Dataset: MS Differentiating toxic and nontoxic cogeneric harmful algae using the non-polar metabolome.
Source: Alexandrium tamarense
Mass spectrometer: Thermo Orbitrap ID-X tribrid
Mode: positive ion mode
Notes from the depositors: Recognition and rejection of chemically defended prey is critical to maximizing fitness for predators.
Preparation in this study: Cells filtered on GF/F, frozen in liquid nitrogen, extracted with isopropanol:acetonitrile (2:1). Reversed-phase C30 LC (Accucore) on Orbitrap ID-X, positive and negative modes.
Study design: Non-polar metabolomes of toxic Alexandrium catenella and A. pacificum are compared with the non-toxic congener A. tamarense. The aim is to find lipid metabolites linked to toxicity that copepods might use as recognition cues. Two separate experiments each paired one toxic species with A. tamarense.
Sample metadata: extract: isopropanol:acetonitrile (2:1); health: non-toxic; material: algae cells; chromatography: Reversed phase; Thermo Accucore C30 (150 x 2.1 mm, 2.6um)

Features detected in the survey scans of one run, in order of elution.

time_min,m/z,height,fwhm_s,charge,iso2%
2.63,806.534,2.2e6,3,1,31
2.63,413.266,1.8e6,3,1,-
2.63,455.334,1.7e6,3,1,-
2.63,385.390,1.4e6,3,1,-
2.63,744.541,1.4e6,3,1,-
2.63,753.612,1.2e6,3,1,-
2.63,478.410,1.0e6,3,-,-
2.63,393.298,9.3e5,2,-,-
2.63,848.513,9.1e5,2,1,-
2.63,342.350,8.5e5,4,-,-
2.63,745.559,6.2e5,3,-,-
2.63,450.379,5.9e5,4,-,-
2.63,826.532,5.6e5,4,1,-
2.63,681.495,4.4e5,2,2,-
2.63,896.556,3.9e5,5,1,-
2.63,399.406,3.3e5,4,-,-
2.63,786.594,3.0e5,2,-,-
2.64,789.635,9.7e5,3,1,-
2.64,1878.091,8.7e5,2,-,-
2.64,1044.026,6.9e5,2,1,-
2.64,284.295,6.2e5,3,-,-
2.64,335.258,5.9e5,4,-,-
2.64,702.214,5.9e5,2,-,-
2.64,877.543,3.7e5,3,-,-
2.64,922.560,2.8e5,8,-,-
2.65,889.602,2.4e6,15,1,-
2.65,733.465,1.7e6,5,1,-
2.65,343.263,7.3e5,3,-,-
2.65,880.594,6.5e5,6,1,-
2.65,848.616,4.2e5,8,-,-
2.65,834.610,3.9e5,4,-,-
2.65,822.529,3.8e5,6,-,-
2.65,331.227,3.6e5,3,-,-
2.65,913.623,3.6e5,6,-,-
2.65,778.526,3.3e5,4,-,-
2.65,568.479,3.1e5,3,-,-
2.66,607.436,1.8e6,4,1,-
2.66,1879.604,1.3e6,3,1,37
2.66,1884.057,7.1e5,6,-,-
2.66,1051.829,6.1e5,3,1,-
2.66,1803.072,5.2e5,3,1,-
2.66,790.574,4.8e5,4,-,-
2.66,705.513,4.6e5,6,-,-
2.66,812.605,4.1e5,7,-,-
2.66,956.930,3.8e5,5,-,-
2.66,854.582,3.6e5,2,-,-
2.66,940.317,3.5e5,3,-,-
2.66,360.290,3.4e5,5,-,-
2.67,333.242,1.1e6,3,-,-
2.67,1032.662,1.1e6,4,1,33
2.67,704.510,5.9e5,5,-,-
2.67,853.578,3.9e5,6,-,-
2.67,1803.573,3.7e5,3,-,-
2.68,1018.646,1.6e6,4,1,-
2.68,1709.011,8.0e5,3,1,67
2.68,173.448,7.8e5,4,-,-
2.68,974.564,6.7e5,6,1,-
2.68,868.570,6.2e5,4,1,-
2.68,769.489,5.9e5,4,-,-
2.68,875.584,4.9e5,4,1,-
2.68,846.550,4.1e5,2,-,-
2.68,969.497,3.1e5,6,1,-
2.69,755.521,8.8e5,4,1,-
2.69,708.484,6.4e5,7,-,-
2.70,766.583,2.8e6,3,1,-
2.70,1885.061,1.1e6,6,1,18
2.70,643.436,9.6e5,4,-,-
2.70,976.651,8.3e5,3,1,-
2.70,593.441,8.2e5,3,1,-
2.70,798.588,6.0e5,7,1,-
2.70,808.573,5.4e5,3,1,107
2.70,655.489,5.4e5,3,-,-
2.70,931.542,4.5e5,4,-,-
2.70,698.542,3.3e5,10,-,-
2.70,922.605,3.0e5,3,-,-
2.70,957.534,2.9e5,6,-,-
2.71,368.425,2.2e6,4,1,-
2.71,846.609,2.1e6,9,1,-
2.71,770.557,1.6e6,3,1,-
2.71,828.599,1.1e6,3,1,-
2.71,910.641,9.4e5,6,1,-
2.71,840.620,8.0e5,3,1,-
2.71,712.572,7.2e5,3,1,-
2.71,820.572,6.9e5,3,-,-
2.71,821.576,6.7e5,3,-,-
2.71,724.557,6.6e5,3,1,-
2.71,582.407,6.6e5,5,-,-
2.71,1004.682,6.0e5,4,1,-
2.71,632.473,5.1e5,3,-,-
2.71,654.515,5.0e5,3,-,-
2.71,561.415,4.4e5,3,-,-
2.71,780.541,4.1e5,3,-,-
2.71,690.473,3.5e5,3,-,-
2.71,480.426,3.4e5,3,-,-
2.71,871.590,3.0e5,9,-,-
2.72,416.373,2.5e6,3,1,-
2.72,830.614,2.3e6,6,1,13
2.72,436.342,2.2e6,3,1,-
2.72,633.434,1.9e6,4,1,-
2.72,388.342,1.3e6,5,1,-
